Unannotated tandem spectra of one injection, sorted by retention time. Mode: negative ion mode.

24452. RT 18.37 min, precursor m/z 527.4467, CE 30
mz,intensity
527.447,999
61.988,147
121.030,138
444.735,70

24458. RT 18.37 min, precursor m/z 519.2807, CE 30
mz,intensity
59.014,999
229.969,609
85.992,609
147.012,570
113.960,555

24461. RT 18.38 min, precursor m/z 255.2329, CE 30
mz,intensity
255.233,999
173.045,9

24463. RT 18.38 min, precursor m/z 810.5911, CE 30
mz,intensity
100.933,999
158.975,743
278.007,160
86.942,150
218.865,128

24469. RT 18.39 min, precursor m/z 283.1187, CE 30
mz,intensity
201.026,999

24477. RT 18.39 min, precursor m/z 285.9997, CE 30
mz,intensity
59.014,999
112.142,194
201.979,161
267.972,157
186.897,148

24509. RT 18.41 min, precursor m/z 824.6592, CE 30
mz,intensity
141.018,999
90.566,660
113.562,627
652.965,588

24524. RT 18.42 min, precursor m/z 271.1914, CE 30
mz,intensity
271.195,999
59.014,922
171.955,610
229.930,571
198.933,512

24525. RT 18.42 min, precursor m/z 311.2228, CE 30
mz,intensity
311.222,999
223.207,492

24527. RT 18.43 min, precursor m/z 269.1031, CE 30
mz,intensity
143.072,999
126.077,472
129.056,462
199.225,458
71.058,453

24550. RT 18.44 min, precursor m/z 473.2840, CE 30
mz,intensity
473.280,999
59.014,431
254.202,94
61.988,92
87.058,86

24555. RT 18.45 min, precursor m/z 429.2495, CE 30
mz,intensity
59.014,999
369.286,369
214.954,319
147.081,294
101.076,283

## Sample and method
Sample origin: Caenorhabditis elegans
Instrument: Thermo Orbitrap ID-X Tribrid
Medium: NGM plates with OP50, 51 mM NaCl
Time: day 1 adult
Method: negative mode lipidomics, C18
Genotype: osm-8(dr170) mutant
Material: whole worms (day 1 adults)
Sample: sample source: C.Elegans tissue
Dataset: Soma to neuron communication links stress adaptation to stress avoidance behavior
